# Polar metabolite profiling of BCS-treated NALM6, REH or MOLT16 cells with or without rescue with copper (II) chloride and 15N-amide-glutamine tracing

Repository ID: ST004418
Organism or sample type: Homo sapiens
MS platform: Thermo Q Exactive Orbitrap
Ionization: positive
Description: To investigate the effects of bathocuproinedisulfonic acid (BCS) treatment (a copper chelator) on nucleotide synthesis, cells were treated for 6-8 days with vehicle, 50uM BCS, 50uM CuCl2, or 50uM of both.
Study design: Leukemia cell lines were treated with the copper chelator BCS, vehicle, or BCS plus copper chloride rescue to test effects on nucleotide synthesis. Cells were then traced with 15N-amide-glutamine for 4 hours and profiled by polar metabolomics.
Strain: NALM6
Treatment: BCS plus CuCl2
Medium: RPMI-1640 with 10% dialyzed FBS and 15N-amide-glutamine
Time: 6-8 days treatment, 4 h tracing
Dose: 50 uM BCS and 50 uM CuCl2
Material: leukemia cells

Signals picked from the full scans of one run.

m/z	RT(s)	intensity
123.067	599	1.8e5
315.078	599	1.4e5
152.082	599	1.4e5
170.093	599	1.3e5
497.077	599	1.2e5
190.108	599	1.1e5
376.025	599	1.1e5
256.093	599	9.2e4
168.069	599	9.2e4
270.053	599	8.8e4
140.011	599	8.8e4
174.076	599	8.7e4
377.165	599	8.1e4
134.071	599	7.8e4
160.133	599	7.7e4
195.088	599	7.4e4
209.103	599	7.0e4
275.086	599	6.1e4
181.061	599	6.0e4
234.077	599	5.3e4
454.118	600	1.9e5
195.003	600	9.1e4
187.024	600	8.3e4
263.053	600	7.3e4
118.061	600	5.8e4
173.021	602	4.6e5
166.063	602	2.0e5
398.080	602	1.7e5
321.043	602	1.6e5
234.060	602	1.4e5
99.055	603	5.9e5
149.082	603	5.0e5
85.040	603	4.3e5
602.155	603	1.2e5
350.087	603	1.0e5
277.054	603	9.2e4
457.302	603	9.1e4
280.101	603	8.8e4
120.102	603	6.6e4
135.102	603	6.3e4
301.052	603	6.1e4
131.118	608	5.8e5
166.064	608	5.3e5
166.078	608	5.0e5
341.062	608	3.4e5
316.054	608	3.3e5
167.068	608	3.1e5
98.984	608	2.3e5
321.052	608	2.2e5
212.043	608	2.2e5
148.055	608	2.0e5
102.128	608	1.5e5
166.083	608	1.3e5
238.092	608	1.1e5
450.018	608	9.1e4
143.034	608	9.1e4
196.082	608	8.3e4
97.028	608	7.8e4
166.057	608	7.6e4
71.073	608	7.0e4
146.980	608	6.7e4
329.046	608	5.2e4
104.071	609	3.1e5
125.000	612	6.3e5
631.065	612	4.4e5
630.067	612	3.8e5
310.112	612	2.8e5
626.109	612	1.8e5
406.004	612	1.4e5
625.111	612	1.3e5
653.047	612	9.5e4
130.159	612	8.8e4
393.101	612	7.9e4
616.148	612	7.6e4
276.194	612	6.5e4
315.173	612	6.2e4
159.157	612	5.7e4
127.039	612	5.7e4
378.101	612	5.2e4
205.083	614	5.9e5
139.052	614	5.0e5
187.073	614	3.0e5
72.044	614	1.7e5
145.063	614	1.6e5
384.093	614	1.6e5
267.005	614	1.4e5
405.007	614	1.3e5
627.106	614	1.3e5
260.052	614	1.1e5
617.144	614	1.1e5
422.035	614	7.7e4
335.057	614	7.5e4
326.052	614	6.5e4
256.263	614	6.2e4
187.080	614	6.0e4
157.134	614	5.4e4
88.039	615	2.6e5
130.086	615	5.0e4
228.071	619	5.4e5
255.064	619	2.8e5
215.016	619	2.1e5
132.029	619	2.1e5
365.067	619	1.7e5
360.112	619	1.6e5
175.024	619	1.6e5
216.050	619	1.3e5
277.115	619	1.2e5
292.101	619	1.0e5
193.034	619	9.5e4
211.045	619	9.3e4
249.000	619	7.2e4
307.064	619	7.0e4
254.086	619	6.3e4
335.080	619	5.0e4
230.065	621	5.2e5
125.000	621	4.8e5
208.045	621	4.7e5
146.045	621	4.5e5
206.066	621	4.2e5
410.072	621	3.7e5
276.070	621	3.5e5
156.029	621	3.4e5
451.049	621	3.4e5
128.034	621	3.3e5
433.038	621	3.3e5
157.013	621	3.1e5
190.035	621	2.8e5
427.086	621	2.8e5
385.059	621	2.7e5
532.115	621	2.7e5
386.091	621	2.6e5
213.048	621	2.4e5
445.097	621	2.4e5
110.071	621	2.3e5
235.092	621	2.2e5
462.054	621	2.0e5
129.018	621	1.9e5
113.023	621	1.7e5
425.052	621	1.5e5
215.066	621	1.5e5
248.076	621	1.4e5
412.088	621	1.4e5
138.066	621	1.4e5
255.008	621	1.3e5
147.029	621	1.3e5
358.096	621	1.3e5
169.977	621	1.3e5
444.043	621	1.3e5
420.097	621	1.2e5
757.081	621	1.1e5
367.049	621	1.1e5
235.056	621	1.1e5
218.066	621	1.0e5
173.056	621	9.9e4
620.107	621	9.9e4
155.045	621	9.6e4
134.118	621	8.7e4
168.069	621	8.5e4
138.103	621	8.4e4
391.047	621	8.3e4
473.031	621	7.3e4
75.055	621	7.2e4
417.043	621	6.6e4
423.016	621	6.5e4
400.087	621	6.3e4
261.060	621	6.2e4
352.086	621	6.2e4
225.039	621	6.2e4
305.049	621	5.8e4
188.055	621	5.4e4
106.050	622	5.1e5
251.087	622	5.0e5
324.091	622	4.7e5
149.058	622	4.2e5
112.087	622	4.1e5
147.077	622	3.9e5
154.074	622	3.5e5
263.086	622	2.9e5
90.055	622	2.6e5
368.080	622	1.8e5
203.103	622	1.6e5
126.022	622	1.6e5
154.098	622	1.5e5
102.068	622	1.3e5
151.098	622	1.3e5
136.087	622	1.3e5
127.087	622	1.1e5
152.082	622	1.1e5
265.102	622	1.0e5
123.067	622	9.7e4
172.061	622	9.5e4
125.076	622	9.5e4
128.082	622	9.2e4
202.071	622	8.8e4
110.057	622	7.8e4
295.048	622	7.6e4
332.059	622	7.4e4
194.104	622	7.3e4
95.060	622	6.7e4
162.040	622	6.5e4
172.080	622	6.4e4
182.093	622	6.4e4
150.103	622	5.8e4
175.072	622	5.8e4
249.071	622	5.3e4
137.082	624	3.8e5
140.082	624	3.0e5
338.118	624	2.1e5
220.081	624	1.7e5
189.087	624	1.4e5
231.061	624	1.0e5
224.055	624	9.6e4
130.046	624	7.3e4
272.076	624	5.8e4
200.056	624	5.7e4
164.056	625	2.8e5
102.066	625	1.6e5
114.055	625	1.4e5
286.102	625	1.1e5
190.071	625	1.0e5
165.078	625	9.9e4
197.103	625	9.6e4
175.098	625	9.2e4
142.061	625	7.9e4
169.108	625	7.5e4
113.043	625	7.2e4
85.076	625	6.9e4
139.098	625	6.8e4
145.097	625	6.7e4
286.054	625	6.4e4
351.102	625	6.4e4
118.050	625	6.1e4
184.089	625	5.8e4
292.113	625	5.3e4
208.093	625	5.3e4
242.065	628	2.7e5
148.056	628	1.8e5
350.071	628	1.3e5
140.034	628	9.0e4
119.090	628	6.8e4
226.056	630	4.5e5
111.092	630	2.4e5
158.045	630	2.2e5
290.086	630	1.5e5
380.166	630	7.1e4
722.506	630	6.1e4
158.165	630	5.5e4
360.054	630	5.3e4
168.029	631	3.4e5
288.070	631	2.1e5
363.053	631	1.6e5
264.070	631	1.5e5
186.040	631	1.5e5
246.984	631	1.4e5
444.078	631	1.3e5
262.102	631	1.3e5
449.034	631	8.6e4
426.067	631	7.8e4
169.013	631	7.0e4
316.064	631	6.6e4
164.085	631	5.6e4
680.474	631	5.5e4
472.128	631	5.0e4
353.106	633	8.6e4
461.015	633	6.5e4
375.088	633	5.2e4
414.076	633	5.2e4
198.077	633	5.2e4
314.107	634	4.8e5
337.086	634	2.8e5
304.065	634	2.8e5
221.077	634	1.6e5
406.057	634	1.5e5
362.068	634	1.0e5
196.061	634	8.8e4
167.154	634	7.7e4
268.102	634	7.6e4
359.068	634	7.4e4
135.055	634	5.7e4
439.019	634	5.7e4
138.103	634	5.5e4
174.076	634	5.4e4
325.094	634	5.0e4
335.072	639	1.7e5
179.093	640	2.4e5
197.103	640	8.1e4
202.109	640	6.9e4
168.113	640	6.1e4
195.088	640	6.1e4
169.061	640	5.7e4
366.065	642	5.4e5
339.101	642	4.4e5
340.086	642	4.2e5
278.098	642	3.4e5
219.097	642	2.7e5
73.076	642	2.4e5
203.103	642	2.3e5
364.097	642	2.0e5
383.091	642	1.8e5
348.054	642	1.6e5
201.087	642	1.6e5
430.090	642	1.4e5
155.093	642	1.4e5
407.128	642	1.3e5
143.082	642	1.1e5
161.092	642	9.1e4
241.081	642	7.4e4
184.108	642	7.3e4
176.092	642	6.9e4
256.092	642	6.3e4
223.092	642	6.3e4
246.108	642	6.1e4
141.077	642	6.0e4
216.087	642	5.9e4
142.098	642	5.2e4
257.076	643	5.4e5
250.091	643	4.9e5
293.097	643	4.8e5
260.075	643	4.7e5
185.092	643	4.4e5
213.087	643	4.2e5
203.067	643	4.0e5
112.087	643	3.2e5
294.081	643	3.1e5
239.066	643	2.6e5
289.054	643	2.6e5
347.070	643	2.5e5
141.066	643	2.5e5
217.082	643	2.5e5
259.091	643	2.4e5
233.076	643	2.3e5
415.097	643	2.3e5
195.077	643	2.2e5
214.071	643	2.2e5
320.107	643	2.0e5
129.066	643	1.8e5
401.102	643	1.6e5
343.112	643	1.6e5
405.112	643	1.5e5
153.066	643	1.5e5
173.092	643	1.5e5
185.056	643	1.4e5
274.103	643	1.4e5
155.082	643	1.3e5
159.077	643	1.3e5
262.091	643	1.3e5
229.081	643	1.3e5
258.060	643	1.3e5
387.102	643	1.2e5
301.047	643	1.2e5
245.076	643	1.1e5
285.070	643	1.1e5
294.128	643	1.1e5
230.113	643	1.0e5
300.068	643	1.0e5
453.134	643	9.8e4
305.097	643	9.4e4
276.118	643	9.3e4
361.123	643	9.1e4
451.119	643	9.1e4
387.063	643	8.7e4
469.129	643	8.7e4
183.077	643	7.9e4
389.118	643	7.5e4
404.128	643	7.3e4
131.082	643	7.1e4
215.102	643	7.0e4
425.139	643	7.0e4
177.066	643	6.4e4
234.097	643	6.3e4
452.102	643	5.8e4
388.047	643	5.7e4
323.107	643	5.1e4
598.000	645	2.4e5
721.503	645	1.6e5
184.067	645	1.4e5
295.076	645	1.4e5
223.075	645	1.3e5
347.057	645	1.2e5
344.057	645	1.1e5
248.087	645	1.1e5
390.102	645	9.8e4
457.303	645	9.3e4
128.144	645	9.1e4
164.083	645	6.3e4
273.071	645	5.4e4
100.063	652	6.3e4
104.107	654	5.9e5
222.982	654	6.2e4
93.021	654	6.1e4
88.112	654	5.9e4
72.081	654	5.5e4
100.076	654	5.2e4
132.102	654	5.2e4
230.027	655	5.5e5
489.085	655	5.0e5
232.042	655	2.1e5
277.054	655	2.0e5
299.036	655	1.8e5
209.003	655	1.7e5
